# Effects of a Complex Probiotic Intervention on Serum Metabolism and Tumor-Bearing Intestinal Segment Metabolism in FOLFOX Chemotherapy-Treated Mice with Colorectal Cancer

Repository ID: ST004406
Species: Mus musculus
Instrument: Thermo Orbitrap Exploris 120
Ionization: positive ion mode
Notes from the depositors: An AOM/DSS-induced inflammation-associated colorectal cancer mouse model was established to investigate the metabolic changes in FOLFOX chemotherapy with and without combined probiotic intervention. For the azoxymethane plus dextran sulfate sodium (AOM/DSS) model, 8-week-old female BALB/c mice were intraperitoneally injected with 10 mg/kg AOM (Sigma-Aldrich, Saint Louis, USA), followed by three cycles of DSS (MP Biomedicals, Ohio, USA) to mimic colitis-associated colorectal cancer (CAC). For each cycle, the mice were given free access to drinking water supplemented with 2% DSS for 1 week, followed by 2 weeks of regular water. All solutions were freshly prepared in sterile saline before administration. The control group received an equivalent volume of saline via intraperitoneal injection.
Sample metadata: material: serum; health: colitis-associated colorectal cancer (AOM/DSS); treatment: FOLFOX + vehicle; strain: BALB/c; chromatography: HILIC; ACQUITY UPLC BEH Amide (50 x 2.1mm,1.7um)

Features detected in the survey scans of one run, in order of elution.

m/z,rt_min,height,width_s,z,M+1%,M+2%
74.099,0.17,1.4e5,8,-,-,-
88.076,0.20,1.5e6,7,-,-,-
163.050,0.20,2.5e5,3,-,-,-
247.087,0.21,7.5e5,5,-,-,-
527.258,0.21,1.6e5,3,-,-,-
243.102,0.22,2.8e6,2,-,-,-
271.060,0.22,2.7e6,3,-,-,-
248.070,0.24,3.6e6,3,-,-,-
478.106,0.24,3.4e6,3,-,-,-
151.087,0.24,2.5e6,4,-,-,-
461.080,0.24,2.5e6,3,-,-,-
231.043,0.24,2.4e6,2,-,-,-
942.755,0.26,3.6e6,3,1,70,-
938.179,0.26,3.4e6,3,-,-,-
706.541,0.26,3.3e6,2,-,-,-
966.755,0.26,3.1e6,3,1,74,-
730.541,0.26,2.7e6,2,1,57,-
912.764,0.26,2.0e6,3,-,-,-
892.740,0.26,1.9e6,3,1,59,-
691.116,0.26,1.5e6,3,-,-,-
914.780,0.26,1.4e6,3,-,-,-
916.739,0.26,1.0e6,3,-,-,-
672.343,0.27,3.2e6,3,-,-,-
313.274,0.27,2.9e6,3,-,-,-
868.739,0.27,1.9e6,3,1,49,-
604.461,0.27,1.8e6,3,-,-,-
367.336,0.27,1.8e6,3,-,-,-
844.739,0.27,1.4e6,3,-,-,-
846.755,0.27,1.3e6,3,-,-,-
427.357,0.27,1.2e6,3,-,-,-
618.478,0.27,1.0e6,3,-,-,-
335.022,0.27,6.3e5,5,-,-,-
586.521,0.28,2.8e6,2,-,-,-
228.196,0.28,2.5e6,3,-,-,-
226.180,0.28,2.3e6,3,-,-,-
397.381,0.28,1.6e6,3,-,-,-
99.092,0.28,5.4e5,9,-,-,-
282.228,0.29,2.4e6,3,-,-,-
309.227,0.30,1.8e6,5,-,-,-
861.616,0.30,1.2e6,3,-,-,-
